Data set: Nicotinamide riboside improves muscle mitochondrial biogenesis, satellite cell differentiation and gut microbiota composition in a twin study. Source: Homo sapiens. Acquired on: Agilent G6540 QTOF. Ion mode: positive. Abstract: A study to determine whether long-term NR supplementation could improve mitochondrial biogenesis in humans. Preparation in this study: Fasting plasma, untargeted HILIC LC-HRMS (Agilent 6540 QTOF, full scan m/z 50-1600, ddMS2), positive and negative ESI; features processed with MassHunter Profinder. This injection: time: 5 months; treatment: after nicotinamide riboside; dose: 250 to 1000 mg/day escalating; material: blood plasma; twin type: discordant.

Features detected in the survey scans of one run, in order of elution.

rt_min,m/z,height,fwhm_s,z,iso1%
6.69,398.978,6.9e2,15,-,-
6.69,149.022,6.5e2,9,-,-
6.69,409.371,4.7e2,6,-,-
6.69,316.322,4.5e2,6,-,-
6.69,424.973,3.8e2,6,-,-
6.70,724.982,1.1e3,9,1,53
6.70,664.458,8.0e2,21,-,-
6.70,487.956,5.5e2,7,-,-
6.70,370.001,4.1e2,13,-,-
6.70,748.965,3.9e2,6,-,-
6.70,400.978,3.8e2,5,-,-
6.71,421.999,5.6e2,10,-,-
6.71,702.536,4.2e2,12,-,-
6.71,745.950,4.1e2,7,-,-
6.72,170.127,6.9e2,5,-,-
6.72,208.134,6.2e2,18,-,-
6.72,114.055,5.8e2,12,-,-
6.72,423.999,5.5e2,13,-,-
6.72,272.233,5.2e2,18,-,-
6.72,1093.962,3.9e2,4,-,-
6.73,227.173,6.1e2,7,-,-
6.73,336.325,5.7e2,7,-,-
6.73,262.140,4.7e2,5,-,-
6.73,358.369,4.7e2,9,-,-
6.73,513.420,4.1e2,26,-,-
6.73,213.144,4.1e2,3,-,-
6.74,563.092,1.5e3,3,-,-
6.74,189.088,1.5e3,4,-,-
6.74,562.085,1.1e3,2,-,-
6.74,239.064,9.6e2,2,-,-
6.74,455.140,9.0e2,2,-,-
6.74,595.046,8.7e2,3,-,-
6.74,617.026,7.4e2,4,-,-
6.74,607.058,6.9e2,2,-,-
6.74,155.080,5.5e2,5,-,-
6.75,419.998,1.4e3,11,1,38
6.75,212.145,8.2e2,21,-,-
6.75,195.185,6.5e2,13,-,-
6.75,162.124,4.5e2,7,-,-
6.75,599.046,4.4e2,3,-,-
6.76,193.142,7.2e2,11,-,-
6.76,435.326,5.4e2,6,-,-
6.76,123.055,4.1e2,10,-,-
6.77,111.056,5.4e2,3,-,-
6.77,181.134,5.2e2,15,-,-
6.77,381.986,4.3e2,10,-,-
6.77,740.997,4.1e2,10,-,-
6.77,146.082,3.9e2,9,-,-
6.77,378.971,3.8e2,5,-,-
6.77,437.345,3.8e2,4,-,-
6.77,748.964,3.8e2,6,-,-
6.78,104.071,1.4e3,13,-,-
6.78,243.287,7.3e2,12,-,-
6.78,145.076,5.2e2,28,-,-
6.78,90.935,4.9e2,9,-,-
6.78,385.351,4.0e2,17,-,-
6.79,122.055,9.3e2,7,-,-
6.80,312.361,4.8e2,6,-,-
6.80,277.201,4.2e2,6,-,-
6.80,112.039,4.2e2,3,-,-
6.80,378.325,4.1e2,16,-,-
6.80,513.416,3.8e2,3,-,-
6.81,205.083,6.9e2,9,-,-
6.81,425.367,4.9e2,12,-,-
6.81,322.283,4.7e2,11,-,-
6.81,333.298,4.1e2,12,-,-
6.82,312.326,5.7e2,17,-,-
6.83,308.295,1.0e3,13,-,-
6.83,222.113,1.0e3,21,-,-
6.83,152.118,5.5e2,18,-,-
6.84,527.434,6.6e2,46,-,-
6.84,225.132,6.2e2,15,-,-
6.84,266.223,5.7e2,7,-,-
6.84,351.330,4.6e2,6,-,-
6.85,436.341,1.1e3,29,-,-
6.85,382.928,5.1e2,10,-,-
6.86,357.249,7.0e2,4,-,-
6.86,165.112,6.9e2,6,-,-
6.86,226.182,4.7e2,7,-,-
6.87,175.145,1.8e3,3,-,-
6.87,293.097,4.2e2,7,-,-
6.88,390.977,4.6e2,5,-,-
6.88,179.129,4.5e2,3,-,-
6.88,150.113,4.3e2,24,-,-
6.88,199.135,4.1e2,4,-,-
6.89,556.440,9.2e2,6,-,-
6.89,336.322,7.1e2,4,-,-
6.89,187.072,4.7e2,4,-,-
6.89,490.949,3.8e2,6,-,-
6.90,663.454,1.7e3,24,-,-
6.90,468.967,8.0e2,5,-,-
6.90,167.013,4.7e2,32,-,-
6.90,229.198,4.4e2,32,-,-
6.90,469.969,4.1e2,9,-,-
6.90,176.142,4.1e2,7,-,-
6.91,212.144,7.1e2,17,-,-
6.91,485.991,5.7e2,4,-,-
6.91,369.385,4.3e2,6,-,-
6.91,679.513,3.8e2,23,-,-
6.92,472.963,4.3e2,4,-,-
